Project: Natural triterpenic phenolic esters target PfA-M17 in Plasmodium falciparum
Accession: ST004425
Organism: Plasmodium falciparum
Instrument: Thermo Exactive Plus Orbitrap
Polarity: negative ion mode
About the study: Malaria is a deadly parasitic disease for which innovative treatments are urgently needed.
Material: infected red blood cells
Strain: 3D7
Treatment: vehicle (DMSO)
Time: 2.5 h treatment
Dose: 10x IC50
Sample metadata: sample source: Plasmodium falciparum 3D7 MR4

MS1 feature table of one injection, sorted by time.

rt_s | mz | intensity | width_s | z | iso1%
1176 | 436.305 | 6.2e5 | 4 | - | -
1176 | 523.373 | 5.5e5 | 6 | - | -
1176 | 271.202 | 5.3e5 | 5 | - | -
1176 | 453.332 | 5.3e5 | 10 | - | -
1176 | 438.321 | 5.1e5 | 3 | - | -
1176 | 457.363 | 4.8e5 | 4 | - | -
1176 | 294.217 | 4.1e5 | 8 | - | -
1177 | 358.258 | 4.2e6 | 6 | - | -
1177 | 593.415 | 3.2e6 | 4 | 1 | 36
1177 | 521.357 | 2.9e6 | 4 | 1 | 30
1177 | 440.336 | 2.8e6 | 3 | 1 | 24
1177 | 589.420 | 2.3e6 | 4 | 1 | 37
1177 | 565.420 | 2.0e6 | 4 | - | -
1177 | 369.310 | 1.9e6 | 10 | 1 | 25
1177 | 563.404 | 1.9e6 | 4 | 1 | 32
1177 | 316.167 | 1.8e6 | 4 | - | -
1177 | 384.238 | 1.7e6 | 7 | 1 | 24
1177 | 403.258 | 1.4e6 | 7 | 1 | 33
1177 | 607.431 | 1.4e6 | 3 | - | -
1177 | 336.217 | 1.3e6 | 22 | - | -
1177 | 285.125 | 1.3e6 | 4 | - | -
1177 | 372.237 | 1.3e6 | 7 | 1 | 29
1177 | 579.399 | 1.2e6 | 6 | - | -
1177 | 362.280 | 9.8e5 | 8 | - | -
1177 | 537.389 | 8.8e5 | 4 | - | -
1177 | 595.431 | 8.8e5 | 4 | - | -
1177 | 357.190 | 8.8e5 | 4 | - | -
1177 | 470.394 | 8.6e5 | 7 | - | -
1177 | 276.196 | 8.2e5 | 5 | - | -
1177 | 431.311 | 7.8e5 | 19 | - | -
1177 | 438.284 | 7.3e5 | 8 | - | -
1177 | 579.471 | 6.7e5 | 7 | - | -
1177 | 662.472 | 5.3e5 | 6 | - | -
1177 | 649.441 | 5.3e5 | 4 | - | -
1177 | 412.316 | 5.2e5 | 4 | - | -
1177 | 440.300 | 5.1e5 | 4 | - | -
1177 | 619.430 | 4.9e5 | 13 | - | -
1177 | 484.410 | 4.5e5 | 6 | - | -
1177 | 591.399 | 4.4e5 | 3 | - | -
1177 | 442.315 | 4.3e5 | 3 | - | -
1177 | 412.232 | 4.2e5 | 4 | - | -
1177 | 579.436 | 4.1e5 | 3 | - | -
1177 | 291.206 | 4.0e5 | 9 | - | -
1177 | 552.408 | 4.0e5 | 3 | - | -
1177 | 524.405 | 3.9e5 | 2 | - | -
1177 | 410.289 | 3.8e5 | 4 | - | -
1178 | 577.420 | 2.5e6 | 4 | 1 | 33
1178 | 581.415 | 2.2e6 | 4 | 1 | 29
1178 | 509.357 | 2.0e6 | 5 | 1 | 31
1178 | 386.253 | 1.9e6 | 16 | 1 | 21
1178 | 424.305 | 1.3e6 | 4 | - | -
1178 | 567.472 | 6.0e5 | 4 | - | -
1178 | 464.299 | 4.0e5 | 3 | - | -
1178 | 343.226 | 1.1e6 | 3 | - | -
1178 | 668.483 | 4.8e5 | 5 | - | -
1179 | 385.269 | 3.8e6 | 20 | - | -
1179 | 338.232 | 2.1e6 | 17 | 1 | 24
1179 | 276.159 | 8.5e5 | 6 | - | -
1179 | 267.215 | 7.1e5 | 10 | - | -
1179 | 359.260 | 6.4e5 | 5 | - | -
1179 | 408.308 | 6.2e5 | 7 | - | -
1179 | 356.279 | 4.9e5 | 4 | - | -
1179 | 423.249 | 4.2e5 | 5 | - | -
1179 | 645.445 | 3.7e5 | 2 | - | -
1179 | 354.282 | 3.6e5 | 3 | - | -
1179 | 595.503 | 3.8e6 | 5 | 1 | 35
1179 | 626.545 | 3.0e6 | 5 | 1 | 39
1179 | 597.519 | 2.6e6 | 5 | 1 | 37
1179 | 432.329 | 2.4e6 | 4 | 1 | 22
1179 | 431.333 | 1.4e6 | 4 | - | -
1179 | 664.560 | 1.1e6 | 4 | 1 | 32
1179 | 555.472 | 1.0e6 | 6 | 1 | 33
1179 | 680.592 | 1.0e6 | 5 | - | -
1179 | 696.586 | 9.7e5 | 4 | 1 | 50
1179 | 350.280 | 9.1e5 | 5 | - | -
1179 | 662.581 | 8.6e5 | 4 | - | -
1179 | 373.225 | 6.5e5 | 3 | - | -
1179 | 304.167 | 6.0e5 | 7 | - | -
1179 | 345.274 | 5.4e5 | 8 | - | -
1179 | 378.227 | 5.0e5 | 8 | - | -
1179 | 635.534 | 5.0e5 | 3 | - | -
1179 | 637.533 | 4.6e5 | 4 | - | -
1179 | 647.534 | 4.3e5 | 3 | - | -
1180 | 611.534 | 1.4e6 | 5 | 1 | 46
1180 | 573.482 | 6.4e5 | 5 | - | -
1180 | 649.550 | 6.3e5 | 4 | - | -
1180 | 692.555 | 5.8e5 | 5 | - | -
1180 | 576.508 | 5.2e5 | 3 | - | -
1180 | 371.326 | 4.6e5 | 8 | - | -
1180 | 640.524 | 4.6e5 | 8 | - | -
1180 | 677.544 | 4.5e5 | 3 | - | -
1180 | 610.549 | 4.4e5 | 6 | - | -
1180 | 357.246 | 3.8e5 | 26 | - | -
1180 | 585.519 | 7.4e5 | 3 | - | -
1180 | 318.206 | 4.3e5 | 6 | - | -
1180 | 664.488 | 4.3e5 | 8 | - | -
1180 | 384.201 | 4.2e5 | 2 | - | -
1180 | 313.184 | 4.0e5 | 6 | - | -
1181 | 290.175 | 1.1e6 | 6 | - | -
1181 | 386.326 | 8.0e5 | 7 | - | -
1181 | 403.271 | 7.7e5 | 5 | - | -
1181 | 402.338 | 7.1e5 | 6 | - | -
1181 | 480.342 | 6.9e5 | 10 | - | -
1181 | 329.207 | 6.2e5 | 6 | - | -
1181 | 374.272 | 5.7e5 | 8 | - | -
1181 | 485.430 | 5.5e5 | 5 | - | -
1181 | 694.571 | 5.3e5 | 6 | - | -
1181 | 636.566 | 5.0e5 | 3 | - | -
1181 | 678.576 | 4.8e5 | 6 | - | -
1181 | 676.488 | 4.8e5 | 3 | - | -
1181 | 553.456 | 4.6e5 | 5 | - | -
1181 | 473.346 | 4.2e5 | 3 | - | -
1181 | 710.566 | 4.0e5 | 4 | - | -
1181 | 428.319 | 3.8e5 | 5 | - | -
1181 | 638.545 | 3.8e5 | 7 | - | -
1181 | 266.211 | 3.9e6 | 9 | - | -
1181 | 627.529 | 3.1e6 | 4 | 1 | 33
1181 | 440.319 | 3.0e6 | 11 | - | -
1181 | 359.290 | 1.9e6 | 7 | 1 | 18
1181 | 328.248 | 1.8e6 | 10 | - | -
1181 | 357.311 | 1.7e6 | 6 | 1 | 22
1181 | 501.389 | 1.6e6 | 6 | 1 | 30
1181 | 640.561 | 1.5e6 | 4 | 1 | 41
1181 | 577.493 | 6.8e5 | 3 | - | -
1181 | 489.389 | 4.8e5 | 3 | - | -
1181 | 356.315 | 4.0e5 | 4 | - | -
1181 | 651.325 | 4.0e5 | 3 | - | -
1182 | 499.373 | 2.3e6 | 4 | 1 | 30
1182 | 349.225 | 1.8e6 | 5 | - | -
1182 | 511.373 | 1.6e6 | 7 | 1 | 31
1182 | 285.217 | 1.4e6 | 18 | - | -
1182 | 421.269 | 1.3e6 | 7 | 1 | 30
1182 | 326.317 | 1.1e6 | 5 | - | -
1182 | 342.263 | 1.1e6 | 7 | - | -
1182 | 481.363 | 8.5e5 | 4 | - | -
1182 | 497.394 | 7.3e5 | 5 | - | -
1182 | 530.451 | 6.3e5 | 3 | - | -
1182 | 351.222 | 5.3e5 | 4 | - | -
1182 | 499.410 | 4.9e5 | 3 | - | -
1182 | 417.332 | 4.6e5 | 6 | - | -
1182 | 642.540 | 4.1e5 | 3 | - | -
1182 | 695.530 | 4.1e5 | 2 | - | -
1183 | 531.399 | 3.6e6 | 4 | 1 | 27
1183 | 291.196 | 2.0e6 | 5 | 1 | 16
1183 | 530.415 | 2.0e6 | 4 | 1 | 28
1183 | 544.431 | 1.9e6 | 4 | 1 | 33
1183 | 515.404 | 1.1e6 | 6 | - | -
1183 | 540.399 | 8.8e5 | 5 | - | -
1183 | 584.462 | 7.2e5 | 6 | 1 | 32
1183 | 389.301 | 7.1e5 | 4 | - | -
1183 | 516.399 | 6.8e5 | 4 | - | -
1183 | 600.457 | 6.8e5 | 5 | - | -
1183 | 527.404 | 5.9e5 | 4 | - | -
1183 | 265.180 | 5.8e5 | 5 | - | -
1183 | 598.478 | 5.0e5 | 3 | - | -
1183 | 540.436 | 4.8e5 | 4 | - | -
1183 | 581.524 | 4.3e5 | 3 | - | -
1183 | 336.199 | 2.9e6 | 6 | 1 | 13
1183 | 365.243 | 2.1e6 | 17 | 1 | 21
1183 | 314.232 | 2.0e6 | 6 | 1 | 20
1183 | 439.352 | 1.9e6 | 17 | 1 | 25
1183 | 485.394 | 1.8e6 | 3 | 1 | 34
1183 | 401.336 | 1.6e6 | 7 | - | -
1183 | 335.203 | 1.5e6 | 6 | - | -
1183 | 459.342 | 1.2e6 | 5 | - | -
1183 | 542.415 | 7.2e5 | 4 | - | -
1183 | 477.352 | 7.1e5 | 5 | - | -
1183 | 546.410 | 5.9e5 | 4 | - | -
1183 | 510.389 | 5.7e5 | 5 | - | -
1183 | 554.414 | 5.4e5 | 4 | - | -
1183 | 527.368 | 5.2e5 | 8 | - | -
1183 | 528.399 | 5.1e5 | 4 | - | -
1183 | 396.237 | 5.0e5 | 57 | - | -
1183 | 566.451 | 4.8e5 | 11 | - | -
1183 | 340.231 | 4.6e5 | 6 | - | -
1184 | 265.191 | 3.6e6 | 6 | 1 | 16
1184 | 608.535 | 1.7e6 | 4 | 1 | 40
1184 | 514.420 | 1.1e6 | 4 | 1 | 35
1184 | 389.316 | 1.1e6 | 5 | 1 | 36
1184 | 375.248 | 9.2e5 | 14 | - | -
1184 | 598.441 | 8.5e5 | 6 | 1 | 37
1184 | 529.384 | 5.9e5 | 9 | - | -
1184 | 556.430 | 5.6e5 | 4 | - | -
1184 | 544.394 | 5.1e5 | 3 | - | -
1184 | 348.264 | 4.2e5 | 11 | - | -
1184 | 319.214 | 3.6e5 | 6 | - | -
1184 | 373.233 | 1.5e6 | 5 | 1 | 19
1184 | 250.152 | 6.9e5 | 4 | - | -
1184 | 596.462 | 6.3e5 | 8 | - | -
1185 | 317.199 | 2.0e6 | 4 | - | -
1185 | 508.373 | 7.1e5 | 4 | - | -
1185 | 309.253 | 4.5e5 | 11 | - | -
1185 | 301.120 | 4.1e5 | 3 | - | -
1185 | 441.322 | 3.8e5 | 10 | - | -
1185 | 386.272 | 7.6e5 | 20 | - | -
1185 | 319.196 | 6.7e5 | 4 | - | -
1185 | 338.269 | 4.9e5 | 6 | - | -
1186 | 365.279 | 1.2e6 | 6 | 1 | 24
1186 | 318.170 | 5.5e5 | 6 | - | -
1186 | 401.256 | 5.4e5 | 6 | - | -
1187 | 564.436 | 2.8e6 | 4 | 1 | 33
1187 | 483.378 | 7.0e5 | 10 | - | -
1187 | 324.253 | 6.5e5 | 15 | - | -
1187 | 592.430 | 4.4e5 | 7 | - | -
1187 | 279.243 | 8.0e5 | 4 | - | -
1187 | 648.493 | 5.7e5 | 4 | - | -
1187 | 424.353 | 3.9e5 | 17 | - | -
1188 | 345.238 | 2.3e6 | 6 | 1 | 18
1188 | 262.180 | 1.7e6 | 6 | 1 | 19
1188 | 388.231 | 1.1e6 | 5 | - | -
1188 | 608.462 | 5.2e5 | 6 | - | -
1188 | 562.420 | 5.1e5 | 6 | - | -
1188 | 387.234 | 4.8e5 | 4 | - | -
1188 | 638.509 | 4.8e5 | 7 | - | -
1188 | 344.224 | 4.8e5 | 4 | - | -
1188 | 579.508 | 4.2e5 | 6 | - | -
1188 | 505.363 | 4.1e5 | 3 | - | -
1188 | 337.248 | 4.2e6 | 6 | 1 | 20
1188 | 295.201 | 1.5e6 | 6 | 1 | 17
1188 | 583.430 | 1.1e6 | 6 | 1 | 30
1188 | 577.420 | 9.0e5 | 5 | 1 | 28
1188 | 650.472 | 8.6e5 | 7 | 1 | 34
1188 | 636.493 | 8.0e5 | 6 | 1 | 38
1188 | 539.441 | 7.9e5 | 3 | - | -
1188 | 622.477 | 4.2e5 | 8 | - | -
1189 | 256.227 | 3.5e6 | 6 | 1 | 16
1189 | 341.196 | 2.9e6 | 5 | 1 | 20
1189 | 553.420 | 1.6e6 | 4 | 1 | 31
1189 | 337.212 | 9.0e5 | 6 | - | -
1189 | 451.352 | 8.2e5 | 7 | - | -
1189 | 364.248 | 7.1e5 | 27 | - | -
1189 | 535.409 | 6.7e5 | 4 | - | -
1189 | 618.482 | 6.1e5 | 4 | - | -
1189 | 431.311 | 5.4e5 | 9 | - | -
1189 | 620.460 | 4.6e5 | 5 | - | -
1189 | 614.451 | 4.1e5 | 3 | - | -
1189 | 692.555 | 4.0e5 | 4 | - | -
1189 | 638.472 | 3.9e5 | 8 | - | -
1189 | 352.248 | 4.1e6 | 7 | 1 | 20
1189 | 422.289 | 1.8e6 | 5 | 1 | 28
1189 | 652.488 | 1.3e6 | 5 | 1 | 40
1189 | 489.368 | 8.9e5 | 3 | - | -
1189 | 561.388 | 8.8e5 | 5 | 1 | 34
1189 | 453.368 | 8.8e5 | 10 | - | -
1189 | 567.436 | 8.2e5 | 5 | - | -
1189 | 661.550 | 8.0e5 | 5 | 1 | 47
1189 | 619.467 | 7.5e5 | 5 | - | -
1189 | 591.436 | 6.1e5 | 4 | - | -
1189 | 306.183 | 5.6e5 | 6 | - | -
1189 | 292.204 | 5.2e5 | 4 | - | -
1189 | 368.290 | 4.8e5 | 5 | - | -
1189 | 702.503 | 4.5e5 | 7 | - | -
1189 | 744.587 | 4.0e5 | 2 | - | -
1189 | 633.446 | 3.9e5 | 4 | - | -
1189 | 497.358 | 3.8e5 | 12 | - | -
1190 | 370.214 | 3.8e6 | 4 | 1 | 21
1190 | 332.185 | 2.2e6 | 4 | 1 | 21
1190 | 308.222 | 2.1e6 | 6 | 1 | 17
1190 | 405.251 | 1.5e6 | 5 | - | -
1190 | 325.201 | 1.3e6 | 5 | - | -
1190 | 370.277 | 1.1e6 | 17 | - | -
1190 | 266.175 | 1.0e6 | 6 | - | -
1190 | 439.280 | 6.9e5 | 45 | - | -
1190 | 277.191 | 4.3e5 | 50 | - | -
1190 | 420.274 | 4.0e5 | 23 | - | -
1190 | 407.248 | 3.9e5 | 3 | - | -
1190 | 343.295 | 3.9e5 | 15 | - | -
1190 | 276.196 | 3.8e5 | 11 | - | -
1190 | 407.267 | 3.7e5 | 4 | - | -
1191 | 283.190 | 1.8e6 | 5 | 1 | 18
1191 | 634.477 | 1.3e6 | 6 | 1 | 32
1191 | 457.399 | 8.4e5 | 12 | - | -
1191 | 346.201 | 7.0e5 | 5 | - | -
1191 | 336.193 | 5.4e5 | 8 | - | -
1192 | 306.206 | 3.1e6 | 5 | 1 | 16
1192 | 295.238 | 2.1e6 | 9 | - | -
1192 | 388.269 | 1.3e6 | 6 | 1 | 22
1192 | 379.259 | 1.3e6 | 29 | 1 | 26
1192 | 403.271 | 6.7e5 | 8 | - | -
1192 | 400.316 | 6.6e5 | 6 | - | -
1192 | 307.202 | 6.4e5 | 6 | - | -
1192 | 327.264 | 5.9e5 | 8 | - | -
1192 | 340.259 | 5.0e5 | 5 | - | -
1192 | 318.227 | 4.0e5 | 6 | - | -
1192 | 320.222 | 2.8e6 | 8 | 1 | 20
1192 | 321.217 | 7.8e5 | 15 | - | -
1192 | 372.229 | 6.2e5 | 7 | - | -
1193 | 277.143 | 2.8e6 | 5 | 1 | 18
1193 | 427.316 | 2.4e6 | 8 | 1 | 24
1193 | 578.415 | 8.8e5 | 6 | 1 | 32
1193 | 424.305 | 4.1e5 | 8 | - | -
1193 | 387.241 | 3.8e6 | 6 | 1 | 22
1193 | 372.293 | 3.9e5 | 15 | - | -
1194 | 378.227 | 1.9e6 | 6 | 1 | 24
1194 | 385.306 | 1.8e6 | 10 | 1 | 25
1194 | 383.326 | 1.6e6 | 5 | 1 | 23
1194 | 318.206 | 1.5e6 | 6 | 1 | 22
1194 | 296.241 | 4.0e5 | 8 | - | -
1195 | 392.243 | 2.4e6 | 5 | 1 | 25
1195 | 332.222 | 1.8e6 | 5 | 1 | 24
1195 | 356.279 | 1.0e6 | 7 | 1 | 21
1195 | 293.175 | 6.4e5 | 4 | - | -
1195 | 250.144 | 6.2e5 | 8 | - | -
1195 | 431.289 | 4.3e5 | 6 | - | -
1195 | 297.217 | 3.3e6 | 13 | 1 | 18
1195 | 410.272 | 3.7e5 | 30 | - | -
1196 | 415.316 | 2.9e6 | 15 | 1 | 22
1196 | 484.374 | 1.4e6 | 6 | 1 | 28
1196 | 348.217 | 1.3e6 | 7 | 1 | 21
1196 | 455.384 | 1.3e6 | 17 | 1 | 29
1196 | 263.164 | 6.3e5 | 6 | - | -
1197 | 302.232 | 1.9e6 | 5 | 1 | 16
1197 | 319.214 | 1.6e6 | 5 | - | -
1197 | 373.261 | 7.1e5 | 5 | - | -
1197 | 359.209 | 6.6e5 | 4 | - | -
1197 | 321.212 | 5.5e5 | 4 | - | -
1197 | 375.240 | 4.4e5 | 19 | - | -
1197 | 460.330 | 4.0e5 | 3 | - | -
1197 | 372.249 | 3.7e5 | 10 | - | -
1197 | 408.274 | 2.2e6 | 5 | 1 | 26
1197 | 384.257 | 1.2e6 | 7 | - | -
1197 | 523.409 | 4.0e5 | 29 | - | -
1197 | 390.259 | 3.8e5 | 10 | - | -
1198 | 354.283 | 1.3e6 | 11 | - | -
1199 | 386.290 | 3.3e6 | 5 | 1 | 23
1199 | 441.295 | 1.8e6 | 13 | 1 | 27
1199 | 526.457 | 8.5e5 | 21 | - | -
1199 | 402.263 | 5.7e5 | 4 | - | -
1199 | 301.212 | 3.8e5 | 19 | - | -
1199 | 527.431 | 2.2e6 | 3 | 1 | 33
1199 | 299.188 | 1.8e6 | 4 | 1 | 16
1199 | 399.248 | 1.5e6 | 4 | 1 | 21
1199 | 336.253 | 1.5e6 | 11 | 1 | 23
1199 | 548.441 | 1.3e6 | 4 | 1 | 36
1199 | 490.363 | 1.2e6 | 6 | 1 | 30
1199 | 582.446 | 9.5e5 | 6 | 1 | 33
1199 | 471.378 | 8.2e5 | 10 | 1 | 31
1199 | 366.275 | 4.6e5 | 12 | - | -
1199 | 650.509 | 3.7e5 | 4 | - | -
1200 | 333.194 | 1.2e6 | 5 | - | -
1200 | 289.212 | 8.1e5 | 6 | - | -
1200 | 524.368 | 6.7e5 | 6 | - | -
1200 | 426.296 | 4.9e5 | 14 | - | -
1200 | 689.556 | 4.4e5 | 3 | - | -
1200 | 414.248 | 3.7e5 | 29 | - | -
1200 | 546.426 | 3.7e5 | 6 | - | -
1201 | 425.337 | 2.7e6 | 6 | 1 | 24
1201 | 635.545 | 7.9e5 | 4 | 1 | 35
1201 | 451.280 | 6.7e5 | 26 | - | -
1201 | 387.248 | 5.7e5 | 7 | - | -
1201 | 437.264 | 4.9e5 | 8 | - | -
1202 | 441.368 | 6.9e5 | 6 | - | -
1202 | 326.247 | 5.5e5 | 3 | - | -
1202 | 669.551 | 4.9e5 | 3 | - | -
1202 | 496.410 | 6.6e5 | 6 | - | -
1202 | 269.211 | 3.9e5 | 10 | - | -
1203 | 301.204 | 1.9e6 | 4 | - | -
1203 | 378.263 | 1.3e6 | 5 | 1 | 25
1203 | 403.235 | 9.7e5 | 6 | - | -
1203 | 407.254 | 9.3e5 | 10 | - | -
1203 | 424.269 | 5.6e5 | 18 | - | -
1203 | 313.165 | 4.8e5 | 4 | - | -
1203 | 492.379 | 4.8e5 | 6 | - | -
1203 | 272.149 | 3.7e5 | 6 | - | -
1203 | 345.238 | 1.1e6 | 7 | - | -
1203 | 671.567 | 6.7e5 | 4 | - | -
1203 | 303.201 | 6.1e5 | 4 | - | -
1203 | 407.326 | 4.6e5 | 13 | - | -
1204 | 262.180 | 3.7e6 | 5 | 1 | 17
1204 | 335.269 | 2.9e6 | 6 | 1 | 22
1204 | 288.217 | 1.8e6 | 6 | 1 | 15
1204 | 304.167 | 1.3e6 | 3 | - | -
1204 | 431.289 | 6.8e5 | 5 | - | -
1204 | 562.420 | 5.6e5 | 6 | - | -
1204 | 579.447 | 4.9e5 | 4 | - | -
1204 | 278.211 | 4.0e5 | 7 | - | -
1204 | 351.204 | 4.0e5 | 3 | - | -
1204 | 395.362 | 3.8e5 | 16 | - | -
1204 | 306.164 | 3.8e5 | 2 | - | -
1204 | 277.180 | 3.7e5 | 3 | - | -
1204 | 449.300 | 1.8e6 | 18 | 1 | 28
1204 | 315.228 | 1.6e6 | 6 | 1 | 16
1204 | 455.311 | 1.2e6 | 32 | - | -
1204 | 526.384 | 1.1e6 | 6 | 1 | 27
1204 | 361.248 | 1.0e6 | 14 | - | -
1204 | 344.198 | 9.6e5 | 4 | - | -
1204 | 389.264 | 9.1e5 | 6 | - | -
1204 | 333.230 | 8.9e5 | 11 | - | -
1204 | 493.326 | 8.6e5 | 7 | - | -
1204 | 384.274 | 6.9e5 | 34 | - | -
1204 | 495.342 | 6.4e5 | 7 | - | -
1204 | 433.269 | 5.6e5 | 7 | - | -
1204 | 322.196 | 5.3e5 | 8 | - | -
1204 | 321.254 | 5.1e5 | 10 | - | -
1204 | 564.436 | 4.6e5 | 8 | - | -
1205 | 465.368 | 2.1e6 | 4 | - | -
1205 | 320.199 | 1.5e6 | 9 | - | -
1205 | 469.435 | 5.5e5 | 13 | - | -
1206 | 296.222 | 1.7e6 | 14 | 1 | 20
1206 | 351.300 | 4.5e5 | 5 | - | -
